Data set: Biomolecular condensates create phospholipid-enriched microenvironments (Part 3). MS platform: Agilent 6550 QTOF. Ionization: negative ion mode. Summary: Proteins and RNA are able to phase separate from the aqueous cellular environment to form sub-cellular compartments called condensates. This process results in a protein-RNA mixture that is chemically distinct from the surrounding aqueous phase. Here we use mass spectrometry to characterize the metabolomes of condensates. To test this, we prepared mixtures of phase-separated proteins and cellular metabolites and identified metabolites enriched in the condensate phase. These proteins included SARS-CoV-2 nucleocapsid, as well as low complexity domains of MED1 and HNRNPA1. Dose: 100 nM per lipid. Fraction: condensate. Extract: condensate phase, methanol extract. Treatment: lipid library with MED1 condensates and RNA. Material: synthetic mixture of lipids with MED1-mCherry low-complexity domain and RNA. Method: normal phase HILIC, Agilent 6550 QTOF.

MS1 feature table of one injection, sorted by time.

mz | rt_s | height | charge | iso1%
113.926 | 531 | 8.0e3 | - | -
491.009 | 531 | 7.6e3 | - | -
88.040 | 532 | 3.2e4 | - | -
303.108 | 532 | 2.1e4 | - | -
261.034 | 532 | 1.4e4 | - | -
418.027 | 532 | 1.0e4 | - | -
370.016 | 532 | 1.0e4 | - | -
460.018 | 532 | 9.8e3 | - | -
154.015 | 532 | 9.1e3 | - | -
220.045 | 532 | 9.0e3 | - | -
186.085 | 532 | 8.7e3 | - | -
170.013 | 532 | 7.7e3 | - | -
505.015 | 532 | 7.4e3 | - | -
451.014 | 532 | 7.2e3 | - | -
453.006 | 532 | 6.5e3 | - | -
305.999 | 533 | 1.9e4 | - | -
365.236 | 533 | 1.6e4 | - | -
204.016 | 533 | 1.3e4 | - | -
278.184 | 533 | 1.3e4 | - | -
418.075 | 533 | 1.2e4 | - | -
238.983 | 533 | 1.2e4 | - | -
135.971 | 533 | 1.1e4 | - | -
225.146 | 533 | 8.7e3 | - | -
252.133 | 533 | 8.3e3 | - | -
224.020 | 533 | 6.7e3 | - | -
301.030 | 534 | 2.2e4 | - | -
294.944 | 534 | 1.9e4 | - | -
269.139 | 534 | 1.9e4 | - | -
275.078 | 534 | 1.7e4 | - | -
161.045 | 534 | 1.6e4 | - | -
276.999 | 534 | 1.4e4 | - | -
227.130 | 534 | 1.4e4 | - | -
250.146 | 534 | 1.3e4 | - | -
183.003 | 534 | 1.2e4 | - | -
321.001 | 534 | 1.2e4 | - | -
156.029 | 534 | 1.2e4 | - | -
131.007 | 534 | 1.0e4 | - | -
352.860 | 534 | 9.5e3 | - | -
169.957 | 534 | 9.0e3 | - | -
103.004 | 534 | 8.8e3 | - | -
212.979 | 534 | 8.5e3 | - | -
192.000 | 534 | 8.5e3 | - | -
201.113 | 534 | 8.1e3 | - | -
634.060 | 534 | 7.8e3 | - | -
114.934 | 534 | 7.6e3 | - | -
115.040 | 534 | 7.3e3 | - | -
422.016 | 534 | 7.3e3 | - | -
314.009 | 534 | 6.7e3 | - | -
281.007 | 534 | 6.2e3 | - | -
339.325 | 534 | 6.2e3 | - | -
211.134 | 535 | 2.4e4 | - | -
319.008 | 535 | 1.9e4 | - | -
236.004 | 535 | 8.6e3 | - | -
284.014 | 535 | 8.0e3 | - | -
268.012 | 535 | 6.5e3 | - | -
257.078 | 536 | 1.1e4 | - | -
205.024 | 536 | 8.1e3 | - | -
215.128 | 536 | 7.8e3 | - | -
299.011 | 536 | 7.7e3 | - | -
177.935 | 536 | 7.4e3 | - | -
209.011 | 536 | 7.3e3 | - | -
402.014 | 536 | 6.8e3 | - | -
266.931 | 537 | 2.3e4 | - | -
173.047 | 537 | 1.6e4 | - | -
302.996 | 537 | 1.3e4 | - | -
372.866 | 537 | 8.8e3 | - | -
475.016 | 537 | 6.6e3 | - | -
175.995 | 538 | 2.4e4 | - | -
367.012 | 538 | 2.0e4 | 1 | 36
348.904 | 538 | 1.7e4 | - | -
227.092 | 538 | 8.0e3 | - | -
209.155 | 538 | 7.5e3 | - | -
266.022 | 538 | 6.9e3 | - | -
395.012 | 538 | 6.2e3 | - | -
374.981 | 539 | 3.3e4 | - | -
548.944 | 539 | 2.3e4 | - | -
383.192 | 539 | 2.2e4 | - | -
359.003 | 539 | 1.7e4 | - | -
550.941 | 539 | 1.7e4 | - | -
374.897 | 539 | 1.5e4 | - | -
616.059 | 539 | 1.5e4 | - | -
552.941 | 539 | 1.0e4 | - | -
430.835 | 539 | 9.4e3 | - | -
237.000 | 539 | 8.4e3 | - | -
709.008 | 539 | 8.3e3 | - | -
711.013 | 539 | 7.8e3 | - | -
297.244 | 539 | 7.7e3 | - | -
300.010 | 539 | 7.6e3 | - | -
231.085 | 539 | 7.5e3 | - | -
408.869 | 539 | 7.2e3 | - | -
463.017 | 539 | 7.2e3 | - | -
517.029 | 539 | 7.1e3 | - | -
407.021 | 539 | 6.9e3 | - | -
267.126 | 539 | 6.9e3 | - | -
531.015 | 539 | 6.7e3 | - | -
358.003 | 540 | 2.3e4 | - | -
176.997 | 540 | 2.1e4 | - | -
275.165 | 540 | 1.9e4 | - | -
210.006 | 540 | 1.5e4 | - | -
380.254 | 540 | 1.4e4 | - | -
337.205 | 540 | 1.1e4 | - | -
329.018 | 540 | 1.0e4 | - | -
282.030 | 540 | 9.7e3 | - | -
250.004 | 540 | 9.2e3 | - | -
177.994 | 540 | 9.2e3 | - | -
265.109 | 540 | 8.6e3 | - | -
289.005 | 540 | 8.5e3 | - | -
283.014 | 540 | 8.2e3 | - | -
709.090 | 540 | 7.3e3 | - | -
485.012 | 540 | 6.9e3 | - | -
437.014 | 540 | 6.9e3 | - | -
519.020 | 540 | 6.8e3 | - | -
489.022 | 540 | 6.4e3 | - | -
483.026 | 540 | 6.3e3 | - | -
481.017 | 540 | 6.0e3 | - | -
234.158 | 541 | 3.9e4 | - | -
352.060 | 541 | 2.2e4 | - | -
306.962 | 541 | 2.1e4 | - | -
327.014 | 541 | 1.4e4 | - | -
141.066 | 541 | 1.1e4 | - | -
296.922 | 541 | 1.1e4 | - | -
238.983 | 541 | 1.1e4 | - | -
393.016 | 541 | 9.4e3 | - | -
187.998 | 541 | 8.5e3 | - | -
401.022 | 541 | 8.0e3 | - | -
128.997 | 541 | 7.8e3 | - | -
129.019 | 541 | 7.3e3 | - | -
237.147 | 541 | 7.0e3 | - | -
288.007 | 541 | 7.0e3 | - | -
365.015 | 541 | 6.9e3 | - | -
509.013 | 541 | 6.7e3 | - | -
196.983 | 541 | 6.6e3 | - | -
167.022 | 541 | 6.4e3 | - | -
501.018 | 541 | 6.0e3 | - | -
207.139 | 542 | 3.3e4 | - | -
185.057 | 542 | 2.9e4 | - | -
157.001 | 542 | 1.8e4 | - | -
101.061 | 542 | 1.6e4 | - | -
153.056 | 542 | 1.5e4 | - | -
192.911 | 542 | 1.0e4 | - | -
166.016 | 542 | 1.0e4 | - | -
405.012 | 542 | 9.7e3 | - | -
140.989 | 542 | 8.1e3 | - | -
194.089 | 542 | 8.0e3 | - | -
304.019 | 542 | 7.8e3 | - | -
239.027 | 542 | 7.5e3 | - | -
443.015 | 542 | 7.5e3 | - | -
242.112 | 542 | 7.1e3 | - | -
270.005 | 542 | 6.7e3 | - | -
216.011 | 542 | 6.7e3 | - | -
248.080 | 543 | 2.1e4 | - | -
708.084 | 543 | 1.5e4 | - | -
722.993 | 543 | 8.9e3 | - | -
450.022 | 543 | 7.2e3 | - | -
649.060 | 543 | 7.0e3 | - | -
330.892 | 544 | 2.3e4 | - | -
703.009 | 544 | 1.4e4 | 1 | 47
469.012 | 544 | 9.7e3 | - | -
385.003 | 544 | 9.1e3 | - | -
181.026 | 544 | 8.2e3 | - | -
273.008 | 544 | 7.9e3 | - | -
195.906 | 545 | 2.6e4 | - | -
323.070 | 545 | 1.0e4 | - | -
441.009 | 545 | 1.0e4 | - | -
707.012 | 545 | 8.7e3 | - | -
468.024 | 545 | 8.4e3 | - | -
475.015 | 545 | 7.5e3 | - | -
297.007 | 545 | 7.5e3 | - | -
439.088 | 545 | 7.4e3 | - | -
464.977 | 546 | 2.3e4 | - | -
610.070 | 546 | 1.2e4 | - | -
320.998 | 546 | 9.6e3 | - | -
1067.005 | 546 | 8.5e3 | - | -
1045.022 | 546 | 8.4e3 | - | -
339.013 | 546 | 7.2e3 | - | -
453.008 | 546 | 6.8e3 | - | -
699.008 | 547 | 2.1e4 | 1 | 53
218.946 | 547 | 7.3e3 | - | -
667.122 | 547 | 7.1e3 | - | -
261.020 | 547 | 6.6e3 | - | -
894.957 | 548 | 6.8e3 | - | -
716.996 | 549 | 2.8e4 | 1 | 50
324.024 | 549 | 1.4e4 | - | -
413.022 | 549 | 1.2e4 | - | -
720.995 | 549 | 1.0e4 | - | -
216.995 | 549 | 1.0e4 | - | -
395.244 | 549 | 8.8e3 | - | -
196.904 | 550 | 1.4e4 | - | -
890.963 | 550 | 1.3e4 | - | -
270.992 | 550 | 1.2e4 | - | -
892.963 | 550 | 1.1e4 | - | -
302.009 | 550 | 1.1e4 | - | -
279.195 | 550 | 9.8e3 | - | -
740.978 | 550 | 8.3e3 | - | -
339.011 | 550 | 8.0e3 | - | -
556.969 | 550 | 7.0e3 | - | -
369.060 | 551 | 3.5e4 | - | -
173.958 | 551 | 2.9e4 | - | -
288.889 | 551 | 2.8e4 | - | -
247.940 | 551 | 2.0e4 | - | -
